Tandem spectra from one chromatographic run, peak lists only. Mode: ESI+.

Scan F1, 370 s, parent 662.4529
mz        abundance
662.452   100
619.405   7
389.256   3
204.969   3
391.207   3
452.995   3
620.398   2

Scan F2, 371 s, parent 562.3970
mz        abundance
562.399   100
336.149   5
447.291   4
260.011   4
256.172   4
399.737   4
560.719   2

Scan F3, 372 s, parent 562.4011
mz        abundance
562.400   100
265.022   4
341.994   3
559.789   2
162.897   2
390.089   2
391.920   2
175.031   2

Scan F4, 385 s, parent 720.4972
mz        abundance
720.494   100
102.064   4
106.876   3
677.443   3
333.209   3
718.833   3

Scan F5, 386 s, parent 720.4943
mz        abundance
720.494   100
138.915   3
421.870   3
168.935   3
325.015   3
378.843   2
677.428   2

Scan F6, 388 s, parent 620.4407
mz        abundance
620.442   100
540.006   55
477.989   24
558.014   17
393.970   13
475.994   11
455.986   9
353.957   7
415.970   7
541.008   5
351.961   5
125.992   4
269.938   4
413.980   4

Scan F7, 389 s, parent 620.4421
mz        abundance
620.441   100
540.006   42
477.988   18
393.970   15
558.014   13
475.993   10
455.986   10
413.976   7
415.973   7
351.959   6
541.008   6
331.954   5
329.959   4
290.928   3

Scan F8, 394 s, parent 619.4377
mz        abundance
540.006   100
477.988   46
558.019   39
475.994   25
455.987   23
413.976   18
415.973   17
393.971   17
331.955   16
351.962   12
289.943   12
541.008   12
353.954   12
291.940   11

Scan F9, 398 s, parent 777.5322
mz        abundance
777.537   100
301.119   5
109.100   4
416.277   4
283.268   3

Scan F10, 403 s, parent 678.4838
mz        abundance
678.483   100
345.165   2
378.007   1
147.008   1

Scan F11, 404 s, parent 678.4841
mz        abundance
677.481   100
678.484   48

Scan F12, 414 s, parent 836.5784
mz        abundance
836.576   100
283.267   4
727.528   4
313.276   4
655.249   4
573.489   4
107.968   4
184.069   4
576.511   4
718.681   4
833.624   4
256.813   4
610.286   4
793.524   4

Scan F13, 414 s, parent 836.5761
mz        abundance
836.575   100
149.094   4
99.077    4
177.116   3
575.512   3
155.968   3
577.509   3
158.128   3
303.158   3
476.890   3
833.616   3
115.078   3
367.217   3
834.227   2

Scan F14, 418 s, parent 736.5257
mz        abundance
735.523   100
736.526   41

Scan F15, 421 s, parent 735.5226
mz        abundance
735.523   100
735.645   1

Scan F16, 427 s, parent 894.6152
mz        abundance
894.622   100
111.083   6
115.077   6
622.031   5
134.078   5
285.070   5
157.129   5
180.070   4
851.562   3

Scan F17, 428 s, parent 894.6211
mz        abundance
894.619   100
166.093   4
891.959   3
275.125   3
215.172   3
334.978   3
434.870   3
184.087   3
216.928   3
283.248   3
878.323   2

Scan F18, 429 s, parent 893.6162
mz        abundance
893.615   100
705.846   4
623.880   4
337.311   3
890.652   3
157.123   3
455.236   3
505.782   3
891.683   2

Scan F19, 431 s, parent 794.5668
mz        abundance
793.564   100
794.568   44
793.701   1

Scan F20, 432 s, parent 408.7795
mz        abundance
408.775   100
139.110   26
111.062   23
195.115   21

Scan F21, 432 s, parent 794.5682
mz        abundance
793.566   100
794.569   40

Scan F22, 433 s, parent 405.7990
mz        abundance
371.241   100
389.245   79
225.048   51
273.159   49
131.000   46
327.209   46
293.121   45
255.147   44
203.109   35
301.061   30

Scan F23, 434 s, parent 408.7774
mz        abundance
408.778   100
193.037   83
238.117   83

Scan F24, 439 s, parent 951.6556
mz        abundance
951.658   100
99.081    6
157.124   6
215.162   5
948.697   4
947.738   4
520.565   3
309.274   3
449.121   3
157.095   3
233.174   3
949.711   2

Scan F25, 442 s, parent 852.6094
mz        abundance
852.609   100
160.141   3
575.506   2
311.289   2
846.627   2
177.115   2
116.113   2
121.103   2
132.089   2
238.047   1
133.086   1
159.145   1
295.109   1
554.853   1

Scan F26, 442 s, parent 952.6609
mz        abundance
952.659   100
132.988   9
520.442   9
309.279   8
515.339   8
216.017   8
225.003   8
939.081   8
157.118   7
948.700   5

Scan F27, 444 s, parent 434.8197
mz        abundance
369.261   100
371.243   99
329.232   77
173.150   73
311.222   68
389.250   65
331.177   60
387.284   57
174.152   51
429.292   49
151.112   47
313.195   47
232.123   44
195.976   43

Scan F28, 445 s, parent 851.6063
mz        abundance
851.607   100
173.153   1

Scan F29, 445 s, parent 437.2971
mz        abundance
437.296   100
371.242   3
117.093   3
273.169   2
387.231   2
311.216   2
389.254   2
385.814   2
401.260   2
270.946   2
369.262   2
312.234   2
148.082   1

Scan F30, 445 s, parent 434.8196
mz        abundance
369.261   100
117.091   87
311.219   84
371.240   75
389.250   70
329.193   69
427.306   68
313.197   67
331.205   64
387.241   64
347.173   63
429.280   63
387.272   60
173.154   52

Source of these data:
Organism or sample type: Homo sapiens
Acquired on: maXis
Material: axilla skin swab
Extract: methanol 100%
Method: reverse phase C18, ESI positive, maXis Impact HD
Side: Right
Time: clinic visit
Treatment: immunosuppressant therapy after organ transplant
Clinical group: transplant recipients, chronic illness
Study: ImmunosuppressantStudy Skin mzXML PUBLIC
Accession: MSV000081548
